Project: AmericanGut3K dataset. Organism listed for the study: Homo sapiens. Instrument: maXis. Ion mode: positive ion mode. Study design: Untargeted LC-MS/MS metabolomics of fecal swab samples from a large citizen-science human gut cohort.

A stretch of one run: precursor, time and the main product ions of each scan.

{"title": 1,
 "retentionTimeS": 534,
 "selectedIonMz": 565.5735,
 "ms2": [[87.0406, 10], [157.1256, 5], [162.0690, 6], [175.1300, 8], [186.1237, 6], [223.1312, 4], [281.2918, 12], [282.2798, 93], [283.2407, 6], [283.2831, 25], [284.2744, 8], [285.2904, 5], [299.3066, 10], [300.3174, 9], [309.3294, 18], [310.3113, 100], [311.3091, 23], [327.3380, 9], [328.3335, 6], [377.9697, 7], [439.2874, 7], [451.4715, 6], [487.3193, 4], [503.3597, 4], [519.3818, 4], [562.3200, 25], [563.3229, 5], [563.3733, 11]]}

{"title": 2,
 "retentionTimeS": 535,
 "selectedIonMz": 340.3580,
 "ms2": [[80.0517, 6], [81.0712, 4], [95.0841, 6], [97.1027, 11], [110.1058, 5], [135.1120, 5], [136.1221, 4], [139.1490, 4], [167.1447, 3], [212.1944, 4], [254.2518, 4], [282.2771, 4], [303.3018, 3], [304.3080, 4], [321.3291, 5], [338.2643, 6], [338.3411, 30], [340.3596, 100]]}

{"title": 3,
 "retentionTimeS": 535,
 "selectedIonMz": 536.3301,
 "ms2": [[87.0446, 8], [198.8270, 6], [203.0524, 12], [203.1231, 7], [214.9844, 6], [215.0589, 6], [225.0474, 10], [241.1154, 8], [253.0474, 19], [259.1154, 6], [266.0659, 7], [282.2766, 100], [283.2666, 8], [284.2878, 10], [300.3047, 6], [307.1003, 13], [311.1079, 7], [350.1387, 8], [365.1694, 15], [366.1368, 9], [371.0987, 6], [417.8362, 7], [431.3060, 6], [449.2831, 8], [477.2921, 12], [499.2740, 7], [519.5323, 6], [533.3795, 7]]}

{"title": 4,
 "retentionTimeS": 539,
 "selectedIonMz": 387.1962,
 "ms2": [[82.0737, 46], [171.9765, 28], [184.8941, 31], [221.0753, 23], [221.9590, 29], [222.8913, 31], [223.0659, 34], [237.1422, 28], [284.8138, 35], [322.2494, 23], [335.2270, 34], [340.3557, 34], [341.2062, 75], [343.6526, 22], [347.3344, 30], [385.1882, 27], [385.2591, 100]]}

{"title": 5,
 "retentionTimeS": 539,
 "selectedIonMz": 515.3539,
 "ms2": [[136.9961, 5], [181.9433, 4], [190.9036, 10], [223.0450, 6], [229.1228, 4], [253.0517, 7], [257.2685, 4], [308.8381, 4], [315.8121, 3], [318.9507, 3], [341.2458, 4], [344.9681, 3], [365.3761, 3], [408.7467, 4], [417.1693, 3], [456.3164, 4], [459.2859, 4], [510.1664, 3], [512.4971, 9], [513.3832, 9], [515.3555, 100]]}

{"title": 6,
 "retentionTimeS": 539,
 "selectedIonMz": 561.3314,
 "ms2": [[81.0312, 4], [87.0447, 5], [117.0901, 7], [124.0877, 3], [139.0766, 2], [159.1361, 2], [169.0738, 2], [198.0741, 2], [198.1833, 3], [206.1403, 2], [267.0075, 2], [281.2926, 13], [282.2793, 100], [283.2867, 3], [299.3076, 11], [309.3243, 24], [310.2563, 4], [310.3112, 95], [311.3117, 12], [327.3378, 15], [379.2310, 2], [390.7496, 2], [457.2833, 3], [469.3145, 2], [516.3142, 3], [559.3813, 34], [559.5254, 5], [561.3272, 18]]}

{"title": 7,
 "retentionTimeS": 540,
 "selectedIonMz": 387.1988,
 "ms2": [[190.8947, 9], [249.1620, 9], [299.0568, 8], [300.1314, 4], [304.3120, 6], [329.1582, 4], [339.3442, 9], [341.1946, 14], [354.9399, 5], [385.2561, 30], [385.2895, 21], [385.3459, 8], [387.1980, 100]]}

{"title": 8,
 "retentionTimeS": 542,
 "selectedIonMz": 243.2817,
 "ms2": [[85.1034, 100], [86.1047, 11], [134.0691, 25], [170.1677, 11], [179.8053, 14], [182.0900, 24], [200.0459, 19], [202.1099, 20], [207.1335, 14]]}

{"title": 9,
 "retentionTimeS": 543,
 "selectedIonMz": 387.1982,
 "ms2": [[83.0911, 10], [174.9930, 7], [193.0450, 5], [223.0607, 9], [249.0688, 6], [255.1232, 4], [339.3462, 6], [341.1924, 20], [369.2802, 5], [385.2536, 39], [385.2881, 10], [385.4184, 6], [387.1996, 100]]}

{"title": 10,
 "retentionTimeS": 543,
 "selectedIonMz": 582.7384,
 "ms2": [[87.0471, 42], [88.0562, 48], [117.0918, 78], [166.1019, 27], [175.1314, 84], [186.1263, 100], [215.1468, 58], [227.9750, 23], [245.1765, 24], [273.1820, 45], [280.2638, 68], [282.2827, 31], [284.8174, 26], [293.1825, 25], [295.1170, 25], [297.2862, 32], [302.7138, 25], [310.3024, 37], [324.3145, 40], [349.2619, 24], [437.2655, 26], [445.2245, 25], [449.3108, 25], [531.3129, 31], [536.9495, 26], [579.5396, 42], [579.8864, 27], [580.3549, 27]]}

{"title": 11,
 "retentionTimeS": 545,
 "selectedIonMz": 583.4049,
 "ms2": [[99.0785, 82], [115.0766, 75], [117.0930, 100], [177.1203, 68], [186.1265, 38], [200.1199, 82], [214.9291, 43], [215.1380, 41], [222.2157, 41], [233.1741, 35], [234.1694, 40], [244.1641, 50], [244.9336, 37], [255.1643, 40], [265.1825, 38], [269.1541, 43], [280.2639, 53], [282.2778, 57], [282.3033, 40], [300.3093, 37], [331.2251, 48], [350.2413, 40], [363.0517, 44], [554.3968, 40], [558.9919, 44], [580.5275, 74], [581.2789, 54], [581.5275, 66]]}

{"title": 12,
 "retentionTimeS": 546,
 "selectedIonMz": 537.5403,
 "ms2": [[87.0445, 11], [183.1961, 8], [223.0588, 6], [238.2132, 7], [254.2344, 5], [268.9955, 7], [281.2960, 35], [281.8480, 6], [282.2812, 100], [283.2807, 23], [289.1994, 7], [299.3083, 27], [301.0591, 7], [310.3010, 8], [311.2979, 6], [363.1738, 15], [371.1076, 5], [372.2202, 6], [373.0980, 7], [446.4332, 6], [448.2255, 6], [452.7277, 5], [499.2812, 11], [533.7228, 5], [535.2950, 6]]}

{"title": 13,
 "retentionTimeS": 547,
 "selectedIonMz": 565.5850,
 "ms2": [[87.0465, 2], [90.9750, 1], [99.1185, 1], [117.0908, 4], [149.0285, 1], [175.1341, 5], [191.9387, 1], [219.2007, 1], [233.1750, 3], [281.2954, 24], [282.0835, 1], [282.2791, 89], [283.2805, 17], [284.2845, 3], [299.3060, 23], [300.3113, 4], [309.3278, 14], [310.3112, 100], [311.3149, 23], [312.3181, 2], [322.8693, 1], [327.3379, 24], [328.3391, 7], [479.3083, 2], [534.0252, 1], [547.5539, 1], [562.3422, 2], [563.3909, 3]]}

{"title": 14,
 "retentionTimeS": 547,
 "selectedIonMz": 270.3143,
 "ms2": [[171.0835, 8], [270.3146, 100]]}

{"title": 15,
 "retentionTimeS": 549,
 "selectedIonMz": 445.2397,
 "ms2": [[109.9742, 7], [117.0890, 5], [139.1094, 11], [140.0460, 11], [149.0292, 13], [209.0127, 6], [215.1640, 9], [217.9279, 13], [244.2254, 9], [277.1383, 9], [305.2605, 8], [306.2496, 7], [329.1166, 8], [366.1364, 10], [396.9699, 9], [398.8375, 5], [399.1496, 8], [399.2417, 10], [399.8877, 5], [400.2484, 6], [425.3728, 9], [443.2910, 16], [443.3338, 78], [445.2411, 100]]}

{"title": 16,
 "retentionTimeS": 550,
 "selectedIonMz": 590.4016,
 "ms2": [[77.0618, 3], [115.0733, 3], [117.0914, 7], [131.0403, 4], [159.1195, 3], [165.0540, 3], [221.1268, 3], [246.8385, 4], [283.2874, 3], [291.2145, 3], [309.3531, 5], [310.3056, 7], [311.3216, 5], [313.2104, 4], [350.2254, 3], [353.2906, 4], [384.7458, 3], [385.7360, 3], [467.3016, 3], [503.3350, 3], [587.4639, 5], [587.5505, 100], [588.2303, 3], [588.3810, 5], [588.4900, 3], [588.5530, 61], [588.8879, 10], [590.3985, 25]]}

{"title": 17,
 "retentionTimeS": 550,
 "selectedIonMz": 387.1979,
 "ms2": [[80.9502, 8], [89.0491, 9], [104.0505, 9], [155.1115, 10], [223.0607, 6], [283.2857, 7], [324.3456, 7], [337.3517, 4], [339.3455, 6], [341.1887, 17], [385.1714, 9], [385.2541, 53], [385.2939, 13], [385.3464, 6], [387.1986, 100]]}

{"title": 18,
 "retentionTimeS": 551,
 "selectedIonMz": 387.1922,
 "ms2": [[91.0579, 13], [147.1120, 12], [241.1999, 9], [286.8203, 18], [303.3005, 12], [339.3404, 13], [341.1903, 49], [342.1866, 14], [385.1901, 15], [385.2544, 100], [385.3501, 14]]}

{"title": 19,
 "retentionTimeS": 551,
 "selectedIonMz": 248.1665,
 "ms2": [[80.9479, 15], [107.0597, 10], [124.0869, 100], [125.0875, 12], [148.0897, 4], [163.9078, 3], [165.1122, 3], [189.1081, 9], [207.1347, 6], [232.0920, 5], [246.1828, 4]]}

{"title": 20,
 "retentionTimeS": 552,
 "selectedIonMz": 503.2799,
 "ms2": [[82.9472, 6], [87.0442, 7], [146.1125, 8], [175.1407, 10], [179.1607, 8], [286.8141, 4], [290.8265, 7], [291.2295, 5], [291.8240, 6], [299.1456, 9], [337.2356, 7], [400.2335, 5], [415.2335, 5], [435.9584, 5], [457.2860, 14], [473.1989, 7], [500.3570, 7], [501.3271, 13], [503.2767, 100]]}

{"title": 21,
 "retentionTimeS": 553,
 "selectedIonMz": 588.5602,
 "ms2": [[81.0301, 7], [87.0500, 8], [99.0798, 6], [117.0918, 6], [175.1312, 6], [231.2024, 8], [262.9848, 5], [302.2121, 9], [309.3209, 6], [336.2142, 9], [347.9575, 12], [389.2636, 8], [391.2875, 7], [399.1513, 7], [400.7637, 13], [420.8934, 7], [533.2417, 6], [539.3094, 7], [581.7493, 8], [583.1575, 7], [585.4141, 7], [585.6038, 9], [585.8903, 7], [586.0486, 10], [586.4045, 8], [586.9037, 6], [586.9926, 10], [588.5522, 100]]}

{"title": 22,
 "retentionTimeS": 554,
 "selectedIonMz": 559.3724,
 "ms2": [[81.0321, 6], [90.9760, 6], [157.1247, 7], [175.1267, 8], [191.9039, 10], [203.1314, 5], [224.0656, 5], [226.9513, 5], [242.2755, 5], [253.2760, 5], [258.1722, 6], [282.2371, 7], [305.7452, 5], [310.3113, 6], [337.0684, 5], [355.8073, 7], [376.0634, 6], [389.8647, 6], [417.8276, 5], [440.7888, 7], [515.2714, 5], [515.3425, 20], [537.9816, 5], [556.3953, 9], [557.2489, 6], [557.3465, 6], [557.4539, 6], [559.3792, 100]]}

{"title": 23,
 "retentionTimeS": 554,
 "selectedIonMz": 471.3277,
 "ms2": [[116.1093, 9], [133.1010, 9], [134.0919, 8], [203.0514, 8], [216.0427, 6], [425.2784, 6], [425.3181, 6], [427.1477, 7], [427.2742, 6], [466.1557, 6], [468.2634, 12], [469.3157, 10], [471.3314, 100]]}

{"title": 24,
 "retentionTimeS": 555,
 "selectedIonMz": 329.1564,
 "ms2": [[77.0037, 7], [90.0550, 8], [90.8708, 9], [98.9837, 7], [124.0872, 6], [207.1272, 6], [284.0973, 6], [284.3043, 5], [285.1280, 9], [288.9650, 5], [311.3152, 7], [327.1759, 9], [329.1563, 100]]}

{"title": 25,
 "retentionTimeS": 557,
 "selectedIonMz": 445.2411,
 "ms2": [[107.9671, 2], [139.0789, 7], [163.1500, 4], [192.9959, 3], [211.2369, 3], [249.1779, 4], [295.1870, 4], [314.0813, 4], [399.2404, 5], [400.2405, 3], [443.3339, 28], [445.2435, 100]]}

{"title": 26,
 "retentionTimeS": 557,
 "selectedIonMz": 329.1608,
 "ms2": [[80.9455, 6], [89.0714, 8], [90.0594, 11], [162.9050, 23], [243.8545, 6], [260.0531, 6], [263.0077, 10], [270.2414, 6], [283.2841, 5], [293.2161, 8], [296.0595, 8], [327.2200, 13], [329.1567, 100]]}

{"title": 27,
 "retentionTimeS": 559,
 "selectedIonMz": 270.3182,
 "ms2": [[97.1080, 8], [101.0668, 8], [132.9914, 5], [156.0122, 13], [158.1584, 5], [169.0477, 11], [195.0182, 5], [253.1166, 9], [254.2532, 5], [265.7751, 11], [270.3171, 100]]}

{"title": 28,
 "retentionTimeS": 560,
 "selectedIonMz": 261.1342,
 "ms2": [[151.1541, 100], [231.0072, 59]]}

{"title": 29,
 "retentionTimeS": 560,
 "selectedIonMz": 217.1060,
 "ms2": [[116.9291, 10], [136.1088, 6], [139.0402, 11], [175.0933, 11], [197.9797, 6], [217.1035, 100]]}

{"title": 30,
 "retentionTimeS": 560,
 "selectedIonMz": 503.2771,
 "ms2": [[184.8885, 50], [189.1665, 28], [198.0852, 24], [209.9145, 40], [217.1067, 47], [242.2947, 37], [262.1951, 24], [277.8015, 56], [302.8111, 32], [311.1926, 62], [333.8293, 25], [336.9786, 69], [399.2459, 40], [412.7491, 31], [443.2498, 41], [445.3347, 35], [457.2841, 71], [459.2812, 35], [460.2779, 59], [460.9918, 25], [500.4177, 40], [501.2678, 44], [501.3031, 29], [501.3453, 100], [501.3857, 71]]}

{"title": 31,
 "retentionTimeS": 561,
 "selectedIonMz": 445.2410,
 "ms2": [[131.0318, 7], [154.9842, 6], [206.1364, 6], [221.8657, 8], [225.0429, 5], [233.0261, 6], [257.1035, 9], [267.9862, 4], [282.8184, 4], [383.7465, 8], [398.2835, 9], [399.2357, 17], [400.2411, 9], [414.0893, 6], [427.2040, 5], [441.3446, 5], [443.1784, 6], [443.2094, 9], [443.2728, 10], [443.3351, 90], [445.2453, 100]]}

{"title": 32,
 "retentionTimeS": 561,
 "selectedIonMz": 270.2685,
 "ms2": [[111.0433, 88], [148.0882, 78], [153.0936, 76], [156.0113, 44], [162.1335, 100], [210.1495, 68], [225.0697, 41], [228.1323, 51], [254.1441, 83]]}

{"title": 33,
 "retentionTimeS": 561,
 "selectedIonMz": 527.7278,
 "ms2": [[87.0446, 11], [107.0873, 7], [133.0878, 10], [151.0999, 10], [187.0613, 9], [190.9012, 100], [192.8996, 13], [199.2069, 7], [203.0622, 10], [206.9148, 7], [208.9202, 9], [239.1131, 7], [243.2887, 8], [284.2951, 7], [291.1118, 7], [327.1964, 12], [329.2013, 8], [382.2999, 12], [411.2687, 7], [478.9766, 8], [480.3508, 12], [489.0235, 8], [524.3367, 14], [524.5782, 7], [524.8278, 11], [525.2960, 7], [525.3471, 25], [525.4186, 11]]}

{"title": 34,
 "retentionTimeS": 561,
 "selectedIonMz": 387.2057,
 "ms2": [[80.9482, 6], [87.0452, 10], [169.0869, 6], [184.1989, 7], [189.9622, 8], [190.8998, 8], [246.0525, 6], [246.9843, 7], [283.1287, 5], [284.1589, 7], [284.8060, 7], [300.0638, 6], [314.8707, 10], [327.2649, 8], [338.3325, 7], [339.3367, 8], [341.1963, 15], [342.1980, 14], [346.9848, 5], [367.2515, 7], [384.2747, 6], [385.2136, 9], [385.2580, 61], [387.2031, 100]]}

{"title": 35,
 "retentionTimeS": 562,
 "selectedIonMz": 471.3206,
 "ms2": [[80.9448, 5], [85.1016, 10], [115.0740, 6], [132.9860, 7], [133.0851, 8], [140.9051, 7], [203.1259, 6], [223.1269, 9], [468.3403, 5], [469.1786, 5], [469.3119, 7], [471.3267, 100]]}

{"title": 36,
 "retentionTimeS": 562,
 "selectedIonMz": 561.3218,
 "ms2": [[80.9432, 4], [81.0709, 5], [121.0635, 6], [218.1144, 8], [222.9190, 7], [250.1844, 4], [262.8238, 6], [281.2951, 21], [282.2793, 97], [299.3108, 20], [299.8715, 5], [300.0611, 7], [308.8419, 6], [309.3053, 4], [309.3250, 10], [310.3125, 97], [326.1321, 6], [327.3214, 7], [343.0814, 7], [436.8967, 6], [503.2798, 5], [515.3134, 11], [545.4870, 6], [558.3181, 8], [559.2094, 4], [559.3814, 100], [559.5229, 34], [561.3234, 83]]}

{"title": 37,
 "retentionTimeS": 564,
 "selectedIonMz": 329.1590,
 "ms2": [[162.9052, 7], [172.9730, 6], [175.9952, 6], [229.1781, 7], [237.2527, 6], [271.2455, 4], [283.1436, 5], [283.2831, 4], [284.8127, 5], [309.1709, 8], [311.2180, 4], [327.1746, 4], [327.3733, 21], [329.1549, 100]]}

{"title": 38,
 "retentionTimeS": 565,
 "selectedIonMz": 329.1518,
 "ms2": [[80.9491, 53], [90.9753, 65], [158.9483, 55], [162.9147, 43], [185.0864, 47], [225.1108, 65], [229.2052, 67], [260.8299, 45], [267.1561, 35], [267.1824, 47], [271.1240, 71], [283.1530, 53], [285.1592, 43], [293.7965, 39], [310.3078, 100], [311.1754, 39], [327.1738, 45], [327.2125, 67]]}

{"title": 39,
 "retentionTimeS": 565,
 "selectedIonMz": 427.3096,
 "ms2": [[80.9460, 27], [90.0647, 49], [90.9762, 100], [159.0707, 61], [173.1561, 31], [191.1058, 34], [208.9177, 47], [258.8834, 31], [286.7991, 31], [297.9261, 34], [336.7808, 46], [337.3191, 44], [339.1728, 27], [345.1922, 46], [358.7437, 37], [381.0121, 34], [381.2623, 29], [397.7818, 53], [425.1404, 36], [425.2290, 37], [425.2590, 61]]}

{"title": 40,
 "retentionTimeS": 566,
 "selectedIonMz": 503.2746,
 "ms2": [[90.9780, 6], [123.1146, 9], [140.0482, 8], [165.9239, 5], [171.0612, 10], [172.9848, 5], [229.0693, 5], [303.9376, 5], [322.9487, 8], [347.1300, 4], [353.1945, 7], [357.2033, 8], [364.9691, 6], [391.2653, 9], [400.2322, 7], [417.2138, 7], [443.3212, 6], [457.2681, 18], [458.2786, 5], [461.0070, 7], [467.3607, 7], [477.3823, 7], [495.8255, 5], [500.3801, 7], [501.3126, 15], [503.2818, 100]]}

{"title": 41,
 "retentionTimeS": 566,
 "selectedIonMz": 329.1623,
 "ms2": [[84.0139, 67], [96.0541, 69], [137.0573, 42], [178.0609, 40], [208.1192, 56], [260.1302, 58], [283.1457, 38], [286.1114, 53], [310.3101, 56], [327.0782, 42], [327.1809, 100]]}

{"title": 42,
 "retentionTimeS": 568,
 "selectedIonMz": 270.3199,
 "ms2": [[113.1306, 83], [123.1193, 63], [148.0883, 63], [156.0062, 66], [156.1380, 80], [174.0842, 66], [189.1254, 100], [192.9847, 60], [233.9769, 83]]}

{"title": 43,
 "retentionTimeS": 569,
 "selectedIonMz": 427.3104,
 "ms2": [[80.9514, 59], [90.9786, 100], [135.0805, 41], [184.8862, 35], [218.9999, 48], [253.1846, 48], [256.9901, 33], [316.8954, 48], [356.9416, 37], [408.3965, 52], [422.8494, 41]]}

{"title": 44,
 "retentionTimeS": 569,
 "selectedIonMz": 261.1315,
 "ms2": [[123.0392, 7], [159.0776, 6], [186.1254, 7], [217.0346, 5], [243.8835, 4], [261.1303, 100]]}

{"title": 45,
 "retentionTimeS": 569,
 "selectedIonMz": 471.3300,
 "ms2": [[123.0819, 7], [147.1205, 4], [170.9887, 4], [188.1542, 4], [244.1217, 5], [245.0762, 4], [269.0465, 4], [283.1786, 4], [285.8100, 2], [308.8674, 3], [352.8091, 2], [358.8017, 2], [379.8063, 4], [380.3350, 3], [400.7359, 2], [416.1120, 3], [432.9737, 3], [434.8912, 4], [450.3967, 5], [457.3436, 4], [468.3859, 3], [468.9833, 4], [469.2062, 6], [469.2316, 6], [469.3466, 4], [471.3277, 100]]}

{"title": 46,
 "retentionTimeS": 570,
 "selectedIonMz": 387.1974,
 "ms2": [[80.9500, 8], [82.9487, 5], [107.0519, 5], [109.0990, 5], [162.9940, 6], [241.0520, 7], [247.9058, 4], [259.1133, 3], [282.0577, 4], [283.1561, 5], [305.0605, 3], [330.3426, 3], [341.1977, 4], [385.2292, 15], [385.2611, 29], [385.3188, 7], [387.1957, 100]]}

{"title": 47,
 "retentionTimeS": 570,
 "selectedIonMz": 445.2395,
 "ms2": [[127.1113, 4], [226.0797, 5], [242.8479, 4], [254.9976, 4], [302.9585, 6], [305.0009, 3], [354.2168, 3], [357.1452, 4], [359.1997, 4], [386.2556, 6], [399.2387, 14], [400.2081, 5], [404.9439, 3], [429.0854, 3], [442.2947, 5], [443.2210, 3], [443.3437, 23], [445.2378, 100]]}

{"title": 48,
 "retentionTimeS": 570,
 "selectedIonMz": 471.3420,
 "ms2": [[81.0439, 44], [143.1693, 69], [153.0084, 66], [206.8784, 44], [264.9233, 44], [267.2016, 32], [283.1709, 29], [337.1007, 41], [362.4102, 58], [417.2596, 36], [465.9657, 42], [468.2845, 32], [468.3665, 90], [468.9825, 44], [469.3883, 100]]}

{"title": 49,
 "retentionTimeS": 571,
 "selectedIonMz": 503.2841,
 "ms2": [[167.0473, 4], [188.9390, 5], [285.8067, 6], [317.2021, 4], [335.0620, 9], [336.9473, 4], [337.0869, 7], [395.2177, 4], [403.2158, 7], [457.2652, 7], [458.5408, 4], [500.3913, 5], [501.3269, 18], [501.3864, 4], [503.2836, 100]]}

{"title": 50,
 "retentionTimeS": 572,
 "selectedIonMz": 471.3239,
 "ms2": [[124.0833, 93], [133.0878, 90], [140.0668, 73], [156.0933, 80], [243.1238, 80], [310.3150, 87], [369.1761, 70], [380.2813, 100], [419.2411, 93], [452.3690, 90], [469.0873, 80], [469.7121, 60]]}

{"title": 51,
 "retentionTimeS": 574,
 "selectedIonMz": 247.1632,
 "ms2": [[80.9299, 2], [80.9506, 1], [83.0608, 4], [107.0666, 3], [123.9081, 2], [124.0863, 100], [125.0541, 2], [125.0857, 4], [148.0889, 6], [163.0005, 2], [165.1137, 5], [166.1145, 2], [189.0799, 2], [206.1425, 10], [207.1302, 1], [247.1641, 28]]}
